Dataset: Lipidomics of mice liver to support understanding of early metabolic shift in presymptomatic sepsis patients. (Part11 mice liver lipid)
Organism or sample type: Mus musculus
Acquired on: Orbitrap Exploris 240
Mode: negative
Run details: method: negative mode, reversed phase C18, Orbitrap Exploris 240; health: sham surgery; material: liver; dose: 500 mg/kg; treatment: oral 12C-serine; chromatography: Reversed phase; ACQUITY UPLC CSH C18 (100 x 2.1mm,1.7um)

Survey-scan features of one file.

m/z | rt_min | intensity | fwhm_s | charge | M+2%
842.070 | 6.48 | 1.6e5 | 3 | - | -
892.465 | 6.49 | 4.4e5 | 6 | 1 | -
812.523 | 6.49 | 2.9e5 | 6 | - | -
898.482 | 6.49 | 2.7e5 | 4 | - | -
744.152 | 6.49 | 2.3e5 | 2 | - | -
830.494 | 6.50 | 6.0e5 | 6 | 1 | -
804.478 | 6.50 | 2.8e5 | 5 | - | -
813.193 | 6.50 | 2.4e5 | 6 | - | -
868.126 | 6.50 | 1.7e5 | 4 | - | -
774.506 | 6.51 | 5.0e5 | 4 | - | -
824.059 | 6.51 | 2.8e5 | 6 | - | -
769.189 | 6.51 | 2.2e5 | 3 | - | -
754.177 | 6.53 | 6.4e5 | 5 | - | -
203.074 | 6.53 | 5.9e5 | 6 | - | -
878.077 | 6.53 | 4.7e5 | 6 | - | -
868.048 | 6.53 | 4.7e5 | 6 | 1 | 106
773.533 | 6.53 | 4.6e5 | 6 | - | -
594.172 | 6.53 | 4.6e5 | 6 | - | -
842.147 | 6.53 | 3.5e5 | 7 | - | -
783.061 | 6.53 | 2.9e5 | 9 | - | -
768.188 | 6.53 | 2.6e5 | 7 | - | -
815.192 | 6.53 | 1.8e5 | 6 | - | -
766.095 | 6.54 | 4.6e5 | 4 | - | -
816.070 | 6.54 | 3.4e5 | 6 | 1 | -
872.046 | 6.54 | 2.6e5 | 5 | - | -
785.058 | 6.54 | 2.6e5 | 5 | - | -
768.091 | 6.54 | 1.9e5 | 5 | - | -
567.088 | 6.55 | 6.4e5 | 6 | 1 | -
201.071 | 6.55 | 5.1e5 | 8 | - | -
783.099 | 6.55 | 4.7e5 | 4 | 1 | -
879.077 | 6.55 | 4.5e5 | 6 | 1 | -
843.148 | 6.55 | 4.1e5 | 5 | 1 | -
611.132 | 6.55 | 3.9e5 | 6 | 1 | -
826.099 | 6.55 | 3.8e5 | 6 | 1 | -
930.502 | 6.55 | 3.6e5 | 7 | - | -
227.493 | 6.55 | 2.7e5 | 7 | - | -
867.125 | 6.55 | 2.3e5 | 6 | - | -
743.155 | 6.55 | 2.0e5 | 6 | - | -
594.060 | 6.56 | 6.9e5 | 6 | - | -
838.560 | 6.56 | 5.4e5 | 9 | 1 | -
868.532 | 6.56 | 5.3e5 | 7 | 1 | -
595.057 | 6.56 | 4.8e5 | 7 | - | -
781.067 | 6.56 | 3.2e5 | 8 | - | -
770.188 | 6.56 | 2.2e5 | 6 | - | -
778.064 | 6.56 | 1.6e5 | 5 | - | -
782.066 | 6.57 | 2.6e5 | 6 | - | -
820.137 | 6.57 | 2.2e5 | 3 | - | -
434.872 | 6.57 | 1.9e5 | 16 | - | -
294.885 | 6.58 | 1.8e5 | 7 | - | -
856.532 | 6.59 | 1.9e5 | 6 | - | -
550.182 | 6.60 | 6.2e5 | 6 | 1 | 19
569.195 | 6.60 | 3.8e5 | 7 | - | -
215.868 | 6.60 | 2.6e5 | 7 | - | -
239.949 | 6.60 | 2.6e5 | 8 | - | -
571.192 | 6.60 | 2.4e5 | 5 | - | -
219.845 | 6.60 | 2.3e5 | 7 | - | -
217.866 | 6.60 | 1.9e5 | 6 | - | -
590.197 | 6.60 | 1.6e5 | 3 | - | -
227.895 | 6.60 | 1.3e5 | 3 | - | -
225.897 | 6.60 | 1.3e5 | 10 | - | -
242.943 | 6.61 | 6.2e5 | 12 | - | -
502.859 | 6.61 | 2.3e5 | 8 | - | -
343.995 | 6.61 | 2.3e5 | 8 | - | -
790.514 | 6.61 | 2.2e5 | 5 | - | -
576.864 | 6.61 | 1.6e5 | 7 | - | -
638.833 | 6.61 | 1.5e5 | 6 | - | -
229.874 | 6.61 | 1.3e5 | 7 | - | -
562.338 | 6.61 | 1.1e5 | 5 | - | -
818.537 | 6.61 | 8.9e4 | 3 | - | -
597.304 | 6.62 | 5.6e5 | 7 | 1 | -
440.889 | 6.62 | 4.7e5 | 9 | - | -
310.931 | 6.62 | 3.5e5 | 7 | - | -
372.901 | 6.62 | 3.1e5 | 16 | - | -
486.280 | 6.62 | 2.1e5 | 5 | 1 | -
297.153 | 6.62 | 2.0e5 | 5 | - | -
519.327 | 6.62 | 1.9e5 | 6 | 1 | 31
248.900 | 6.62 | 1.8e5 | 7 | - | -
291.200 | 6.62 | 9.5e4 | 5 | - | -
288.936 | 6.63 | 4.6e5 | 7 | 1 | -
421.226 | 6.63 | 4.4e5 | 6 | 1 | -
931.678 | 6.63 | 4.2e5 | 5 | 1 | -
887.670 | 6.63 | 3.7e5 | 4 | 1 | 19
563.334 | 6.63 | 3.6e5 | 7 | 1 | -
600.225 | 6.63 | 3.4e5 | 7 | 1 | 54
325.184 | 6.63 | 3.0e5 | 7 | - | -
378.918 | 6.63 | 2.5e5 | 12 | - | -
570.846 | 6.63 | 2.5e5 | 8 | - | -
545.347 | 6.63 | 2.4e5 | 6 | 1 | -
531.350 | 6.63 | 2.0e5 | 5 | - | -
610.254 | 6.63 | 1.5e5 | 5 | - | -
248.849 | 6.63 | 1.2e5 | 5 | - | -
605.381 | 6.63 | 1.1e5 | 6 | - | -
930.681 | 6.63 | 1.0e5 | 4 | - | -
277.184 | 6.63 | 8.9e4 | 6 | - | -
508.876 | 6.64 | 3.0e5 | 12 | - | -
248.960 | 6.64 | 2.7e5 | 7 | - | -
530.270 | 6.64 | 2.1e5 | 5 | 1 | -
485.273 | 6.64 | 1.6e5 | 5 | - | -
226.966 | 6.64 | 1.6e5 | 6 | - | -
529.279 | 6.64 | 1.1e5 | 4 | - | -
321.904 | 6.64 | 1.1e5 | 5 | - | -
446.845 | 6.64 | 1.1e5 | 5 | - | -
378.857 | 6.64 | 9.5e4 | 5 | - | -
339.199 | 6.66 | 1.8e5 | 7 | - | -
544.350 | 6.66 | 1.4e5 | 5 | - | -
575.357 | 6.66 | 1.0e5 | 4 | - | -
737.537 | 6.67 | 1.1e5 | 5 | - | -
969.171 | 6.68 | 9.9e4 | 9 | 1 | -
208.977 | 6.69 | 1.6e5 | 14 | - | -
879.125 | 6.69 | 1.1e5 | 7 | - | -
945.510 | 6.69 | 1.0e5 | 4 | - | -
883.538 | 6.69 | 8.9e4 | 4 | - | -
1178.463 | 6.70 | 1.8e5 | 6 | 1 | -
1054.458 | 6.70 | 9.0e4 | 3 | - | -
877.524 | 6.71 | 1.5e5 | 8 | 1 | -
910.512 | 6.71 | 1.3e5 | 5 | - | -
1064.478 | 6.71 | 1.2e5 | 7 | - | -
1109.475 | 6.71 | 1.1e5 | 14 | - | -
239.903 | 6.71 | 1.0e5 | 18 | - | -
1132.464 | 6.71 | 8.9e4 | 4 | - | -
877.214 | 6.72 | 5.0e5 | 17 | - | -
908.519 | 6.72 | 3.9e5 | 14 | - | -
313.078 | 6.72 | 3.5e5 | 14 | - | -
1110.476 | 6.72 | 3.1e5 | 14 | 1 | -
1002.509 | 6.72 | 1.9e5 | 18 | - | -
492.362 | 6.72 | 1.4e5 | 14 | - | -
495.244 | 6.72 | 1.1e5 | 5 | - | -
984.541 | 6.73 | 2.6e5 | 12 | 1 | -
203.082 | 6.73 | 2.1e5 | 10 | - | -
1033.531 | 6.73 | 1.1e5 | 12 | - | -
863.163 | 6.73 | 1.1e5 | 7 | - | -
863.537 | 6.73 | 1.0e5 | 12 | - | -
522.195 | 6.73 | 9.7e4 | 12 | - | -
902.522 | 6.74 | 6.8e5 | 12 | - | -
934.521 | 6.74 | 4.4e5 | 12 | - | -
879.214 | 6.74 | 4.3e5 | 13 | 1 | 27
868.551 | 6.74 | 2.6e5 | 23 | - | -
712.491 | 6.74 | 2.3e5 | 8 | 1 | -
655.068 | 6.74 | 1.1e5 | 6 | - | -
491.359 | 6.75 | 3.6e5 | 20 | - | -
843.533 | 6.75 | 2.9e5 | 12 | 1 | -
790.541 | 6.75 | 2.5e5 | 9 | - | -
965.543 | 6.75 | 2.4e5 | 12 | 1 | -
203.087 | 6.76 | 4.1e5 | 10 | - | -
803.196 | 6.76 | 2.0e5 | 7 | 1 | -
745.120 | 6.76 | 1.4e5 | 4 | 1 | -
806.494 | 6.76 | 1.3e5 | 12 | - | -
972.492 | 6.76 | 1.2e5 | 14 | - | -
1042.491 | 6.76 | 1.1e5 | 12 | - | -
909.553 | 6.78 | 5.0e5 | 6 | 1 | -
223.028 | 6.78 | 4.0e5 | 17 | - | -
998.493 | 6.78 | 1.9e5 | 13 | 1 | -
297.047 | 6.78 | 1.7e5 | 13 | - | -
212.644 | 6.78 | 1.4e5 | 8 | - | -
1004.489 | 6.78 | 1.3e5 | 12 | - | -
731.105 | 6.78 | 1.2e5 | 7 | - | -
314.079 | 6.78 | 9.3e4 | 18 | - | -
449.312 | 6.78 | 9.2e4 | 8 | - | -
864.163 | 6.79 | 8.9e4 | 6 | - | -
867.550 | 6.80 | 4.9e5 | 22 | - | -
791.542 | 6.80 | 1.6e5 | 10 | - | -
465.247 | 6.80 | 1.4e5 | 26 | - | -
807.498 | 6.80 | 9.0e4 | 5 | - | -
982.524 | 6.81 | 4.3e5 | 11 | 1 | -
903.524 | 6.81 | 3.9e5 | 12 | - | -
935.529 | 6.81 | 3.1e5 | 14 | 1 | -
864.541 | 6.81 | 9.2e4 | 6 | - | -
495.244 | 6.81 | 9.0e4 | 18 | - | -
964.540 | 6.82 | 3.9e5 | 12 | - | -
607.328 | 6.82 | 3.1e5 | 29 | - | -
801.126 | 6.82 | 2.4e5 | 8 | 1 | -
997.506 | 6.82 | 1.3e5 | 22 | - | -
868.466 | 6.82 | 8.9e4 | 10 | - | -
1055.535 | 6.83 | 3.1e5 | 11 | 1 | -
1041.485 | 6.83 | 2.5e5 | 9 | - | -
371.065 | 6.83 | 1.7e5 | 10 | 1 | -
977.132 | 6.83 | 1.3e5 | 5 | - | -
849.112 | 6.83 | 1.3e5 | 5 | - | -
976.131 | 6.83 | 1.3e5 | 3 | - | -
1000.490 | 6.83 | 1.2e5 | 11 | - | -
1037.494 | 6.83 | 1.1e5 | 13 | - | -
814.560 | 6.84 | 5.4e5 | 13 | 1 | -
904.527 | 6.84 | 1.4e5 | 12 | - | -
875.147 | 6.84 | 1.2e5 | 8 | 1 | -
851.111 | 6.84 | 1.2e5 | 4 | - | -
346.018 | 6.85 | 5.9e5 | 33 | 1 | -
750.529 | 6.85 | 3.1e5 | 7 | 1 | 15
970.494 | 6.85 | 2.6e5 | 14 | 1 | -
976.505 | 6.85 | 2.0e5 | 7 | 1 | -
1054.523 | 6.85 | 1.9e5 | 14 | - | -
1038.481 | 6.85 | 1.8e5 | 14 | 1 | -
1032.529 | 6.85 | 1.5e5 | 14 | - | -
1003.517 | 6.85 | 1.5e5 | 10 | - | -
986.473 | 6.85 | 1.3e5 | 24 | 1 | -
1080.529 | 6.85 | 1.2e5 | 23 | - | -
1065.491 | 6.85 | 1.1e5 | 24 | - | -
992.487 | 6.85 | 1.0e5 | 10 | 1 | -
1179.467 | 6.85 | 1.0e5 | 8 | 1 | -
1008.149 | 6.86 | 2.5e5 | 8 | 1 | 76
909.518 | 6.86 | 2.1e5 | 5 | 1 | 37
1116.493 | 6.87 | 3.2e5 | 8 | 1 | 28
1011.126 | 6.87 | 1.6e5 | 7 | - | -
1184.483 | 6.87 | 1.0e5 | 5 | - | -
467.189 | 6.87 | 1.0e5 | 16 | - | -
204.974 | 6.88 | 2.5e5 | 24 | - | -
931.130 | 6.88 | 1.6e5 | 7 | 1 | 43
229.874 | 6.88 | 1.5e5 | 22 | - | -
608.330 | 6.88 | 1.1e5 | 31 | - | -
1007.148 | 6.89 | 3.3e5 | 7 | - | -
929.132 | 6.89 | 1.4e5 | 6 | 1 | -
970.174 | 6.89 | 9.2e4 | 14 | - | -
816.565 | 6.91 | 1.2e5 | 19 | - | -
949.176 | 6.91 | 1.2e5 | 29 | - | -
313.054 | 6.91 | 1.0e5 | 20 | - | -
271.007 | 6.92 | 1.9e5 | 24 | - | -
254.957 | 6.92 | 1.8e5 | 20 | - | -
257.955 | 6.92 | 9.0e4 | 18 | - | -
211.949 | 6.93 | 1.0e5 | 23 | - | -
709.481 | 6.95 | 2.3e5 | 17 | 1 | -
1064.487 | 6.95 | 1.2e5 | 16 | - | -
565.281 | 6.95 | 1.1e5 | 30 | - | -
782.637 | 6.96 | 6.0e5 | 8 | 1 | 15
877.124 | 6.96 | 2.3e5 | 16 | - | -
967.173 | 6.96 | 2.1e5 | 14 | 1 | 79
960.536 | 6.96 | 1.7e5 | 10 | - | -
1143.512 | 6.96 | 1.1e5 | 13 | - | -
1090.493 | 6.96 | 1.0e5 | 8 | - | -
866.547 | 6.97 | 4.8e5 | 10 | - | -
1074.521 | 6.97 | 4.8e5 | 10 | 1 | -
1007.537 | 6.97 | 4.7e5 | 9 | - | -
879.123 | 6.97 | 1.8e5 | 15 | 1 | 28
869.551 | 6.97 | 1.0e5 | 23 | 1 | -
1028.524 | 6.97 | 1.0e5 | 9 | - | -
1014.556 | 6.97 | 1.0e5 | 11 | - | -
991.558 | 6.97 | 9.4e4 | 9 | 1 | -
788.522 | 6.98 | 2.6e5 | 9 | 1 | -
1136.492 | 6.98 | 1.5e5 | 10 | 1 | -
249.978 | 6.99 | 3.9e5 | 4 | - | -
235.926 | 6.99 | 2.7e5 | 3 | - | -
239.949 | 6.99 | 2.2e5 | 3 | - | -
893.564 | 6.99 | 1.8e5 | 10 | - | -
225.897 | 6.99 | 1.5e5 | 8 | - | -
217.866 | 6.99 | 1.3e5 | 16 | - | -
502.137 | 6.99 | 1.3e5 | 21 | - | -
1204.478 | 6.99 | 1.3e5 | 10 | - | -
1081.546 | 6.99 | 1.2e5 | 9 | 1 | -
512.166 | 6.99 | 1.1e5 | 18 | 1 | 53
229.920 | 6.99 | 1.1e5 | 18 | - | -
504.135 | 6.99 | 1.1e5 | 20 | - | -
212.911 | 6.99 | 1.0e5 | 4 | - | -
1038.549 | 6.99 | 9.3e4 | 7 | - | -
928.538 | 7.00 | 3.0e5 | 10 | 1 | 21
878.125 | 7.00 | 2.5e5 | 14 | - | -
990.555 | 7.00 | 1.5e5 | 9 | - | -
1029.531 | 7.00 | 9.7e4 | 9 | - | -
1012.550 | 7.02 | 4.2e5 | 11 | 1 | -
856.510 | 7.02 | 2.8e5 | 9 | 1 | 15
1142.509 | 7.02 | 2.4e5 | 10 | - | -
918.481 | 7.02 | 2.1e5 | 8 | 1 | -
961.544 | 7.02 | 1.5e5 | 8 | 1 | -
1008.539 | 7.02 | 1.5e5 | 10 | 1 | -
924.500 | 7.02 | 1.3e5 | 10 | 1 | 32
1076.526 | 7.02 | 1.0e5 | 10 | - | -
750.506 | 7.03 | 3.2e5 | 9 | 1 | 14
228.960 | 7.03 | 2.7e5 | 22 | - | -
996.506 | 7.03 | 1.7e5 | 10 | - | -
803.196 | 7.03 | 1.6e5 | 11 | - | -
215.868 | 7.03 | 1.6e5 | 20 | - | -
805.195 | 7.03 | 9.4e4 | 13 | 1 | 31
306.937 | 7.04 | 1.6e5 | 22 | - | -
894.569 | 7.04 | 9.2e4 | 9 | - | -
252.997 | 7.05 | 3.2e5 | 24 | - | -
948.178 | 7.05 | 1.5e5 | 24 | - | -
712.492 | 7.06 | 2.0e5 | 8 | 1 | 12
947.177 | 7.07 | 1.6e5 | 22 | - | -
341.049 | 7.09 | 4.3e5 | 22 | - | -
207.837 | 7.09 | 1.4e5 | 18 | - | -
221.842 | 7.10 | 2.4e5 | 18 | - | -
310.931 | 7.10 | 1.7e5 | 11 | - | -
508.876 | 7.10 | 1.1e5 | 11 | - | -
502.859 | 7.10 | 1.0e5 | 19 | - | -
570.846 | 7.11 | 1.1e5 | 11 | - | -
294.885 | 7.11 | 1.1e5 | 11 | - | -
248.900 | 7.11 | 1.0e5 | 12 | - | -
242.943 | 7.12 | 3.5e5 | 12 | - | -
219.845 | 7.12 | 3.4e5 | 20 | - | -
372.901 | 7.12 | 1.6e5 | 20 | - | -
896.089 | 7.14 | 5.7e5 | 5 | 1 | -
906.502 | 7.14 | 2.7e5 | 8 | 1 | -
440.889 | 7.14 | 2.2e5 | 11 | - | -
888.061 | 7.14 | 1.8e5 | 5 | 1 | 54
912.519 | 7.14 | 1.7e5 | 7 | 1 | -
886.060 | 7.14 | 1.4e5 | 4 | 1 | -
378.918 | 7.14 | 1.3e5 | 11 | - | -
434.872 | 7.14 | 1.0e5 | 19 | - | -
257.819 | 7.14 | 9.7e4 | 13 | - | -
898.087 | 7.15 | 6.8e5 | 5 | 1 | 57
906.118 | 7.15 | 5.7e5 | 6 | 1 | 88
844.532 | 7.15 | 5.2e5 | 7 | 1 | 12
859.198 | 7.15 | 3.6e5 | 6 | 1 | 66
937.176 | 7.15 | 2.4e5 | 6 | 1 | 65
790.539 | 7.15 | 2.4e5 | 8 | 1 | 20
205.840 | 7.15 | 1.8e5 | 13 | - | -
901.245 | 7.15 | 1.5e5 | 6 | 1 | 47
701.297 | 7.15 | 1.3e5 | 7 | 1 | -
828.507 | 7.15 | 1.1e5 | 7 | 1 | -
261.892 | 7.15 | 1.1e5 | 19 | - | -
288.936 | 7.16 | 2.1e5 | 20 | - | -
974.489 | 7.16 | 1.9e5 | 9 | 1 | -
933.127 | 7.16 | 1.7e5 | 5 | 1 | 47
1042.479 | 7.16 | 9.5e4 | 9 | 1 | 25
916.147 | 7.17 | 2.1e5 | 7 | 1 | 58
956.103 | 7.17 | 1.1e5 | 5 | 1 | 75
815.232 | 7.18 | 1.2e5 | 5 | 1 | -
1151.479 | 7.18 | 1.1e5 | 3 | - | -
931.148 | 7.18 | 9.6e4 | 5 | 1 | -
1083.495 | 7.19 | 2.2e5 | 5 | 1 | -
1005.496 | 7.19 | 1.0e5 | 3 | - | -
943.506 | 7.19 | 9.0e4 | 3 | - | -
1015.507 | 7.20 | 5.0e5 | 5 | 1 | 17
727.108 | 7.20 | 2.4e5 | 5 | 1 | 57
863.163 | 7.20 | 2.2e5 | 6 | 1 | 65
1021.522 | 7.20 | 2.1e5 | 4 | 1 | -
894.156 | 7.20 | 2.0e5 | 12 | - | -
231.932 | 7.20 | 1.8e5 | 8 | - | -
1092.494 | 7.20 | 1.5e5 | 4 | 1 | -
983.518 | 7.20 | 1.5e5 | 4 | - | -
946.494 | 7.20 | 1.4e5 | 16 | - | -
554.479 | 7.20 | 1.2e5 | 6 | - | -
1022.423 | 7.20 | 1.1e5 | 5 | - | -
1030.524 | 7.20 | 1.0e5 | 3 | - | -
978.506 | 7.20 | 9.6e4 | 4 | - | -
1024.503 | 7.21 | 5.5e5 | 6 | - | -
817.158 | 7.21 | 5.0e5 | 6 | 1 | 72
963.538 | 7.21 | 2.5e5 | 7 | 1 | -
911.525 | 7.21 | 1.9e5 | 8 | - | -
585.328 | 7.21 | 1.7e5 | 12 | - | -
1001.519 | 7.21 | 1.7e5 | 8 | 1 | -
1087.480 | 7.21 | 1.3e5 | 3 | - | -
1040.478 | 7.21 | 9.1e4 | 4 | 1 | -
879.526 | 7.22 | 2.3e5 | 14 | - | -
1031.537 | 7.22 | 1.5e5 | 16 | - | -
586.330 | 7.22 | 1.3e5 | 5 | - | -
622.466 | 7.22 | 1.2e5 | 3 | - | -
801.126 | 7.22 | 1.2e5 | 6 | 1 | -
896.153 | 7.22 | 9.6e4 | 11 | - | -
940.540 | 7.23 | 2.3e5 | 15 | - | -
893.156 | 7.23 | 2.2e5 | 13 | - | -
877.216 | 7.23 | 2.1e5 | 10 | - | -
819.534 | 7.23 | 1.5e5 | 14 | - | -
962.473 | 7.23 | 1.3e5 | 6 | - | -
861.551 | 7.23 | 8.9e4 | 7 | - | -
594.123 | 7.24 | 2.2e5 | 11 | - | -
371.066 | 7.24 | 1.4e5 | 10 | - | -
912.531 | 7.24 | 1.1e5 | 3 | - | -
910.524 | 7.26 | 3.4e5 | 17 | - | -
879.215 | 7.26 | 1.4e5 | 12 | - | -
958.524 | 7.27 | 2.4e5 | 14 | - | -
421.226 | 7.27 | 1.6e5 | 16 | - | -
595.121 | 7.27 | 1.5e5 | 10 | - | -
206.643 | 7.27 | 1.4e5 | 10 | - | -
343.994 | 7.27 | 1.2e5 | 40 | - | -
976.489 | 7.27 | 1.1e5 | 7 | - | -
762.435 | 7.28 | 5.7e5 | 5 | - | -
878.523 | 7.28 | 4.4e5 | 15 | - | -
491.359 | 7.28 | 3.9e5 | 31 | 1 | -
766.522 | 7.28 | 2.5e5 | 11 | - | -
924.482 | 7.28 | 2.5e5 | 13 | - | -
297.047 | 7.28 | 2.4e5 | 9 | - | -
876.490 | 7.28 | 2.0e5 | 12 | - | -
861.478 | 7.28 | 1.6e5 | 10 | - | -
1028.235 | 7.28 | 1.4e5 | 6 | - | -
897.493 | 7.28 | 1.3e5 | 12 | - | -
206.637 | 7.28 | 1.0e5 | 11 | - | -
902.591 | 7.29 | 2.5e5 | 9 | 1 | -
1027.231 | 7.29 | 1.1e5 | 10 | - | -
825.505 | 7.29 | 9.2e4 | 10 | - | -
201.071 | 7.30 | 1.7e5 | 11 | - | -
729.177 | 7.30 | 9.5e4 | 15 | - | -
826.663 | 7.31 | 4.9e5 | 10 | 1 | -
803.195 | 7.31 | 4.6e5 | 10 | 1 | 59
826.692 | 7.31 | 1.7e5 | 7 | - | -
767.525 | 7.32 | 1.4e5 | 7 | - | -
889.252 | 7.32 | 1.2e5 | 5 | 1 | 77
878.216 | 7.33 | 2.1e5 | 12 | - | -
896.488 | 7.33 | 2.1e5 | 7 | - | -
960.538 | 7.33 | 1.6e5 | 12 | - | -
1017.488 | 7.33 | 1.1e5 | 9 | 1 | -
942.545 | 7.33 | 8.9e4 | 14 | - | -
685.481 | 7.34 | 5.9e5 | 18 | 1 | -
908.439 | 7.34 | 1.1e5 | 4 | - | -
967.173 | 7.34 | 1.0e5 | 8 | - | -
843.550 | 7.35 | 3.4e5 | 20 | - | -
846.472 | 7.35 | 1.8e5 | 18 | - | -
877.125 | 7.35 | 1.6e5 | 15 | 1 | 71
877.493 | 7.35 | 1.5e5 | 11 | - | -
897.556 | 7.35 | 1.1e5 | 14 | - | -
880.528 | 7.35 | 9.5e4 | 8 | - | -
817.534 | 7.37 | 4.5e5 | 14 | 1 | -
898.482 | 7.37 | 3.1e5 | 8 | 1 | -
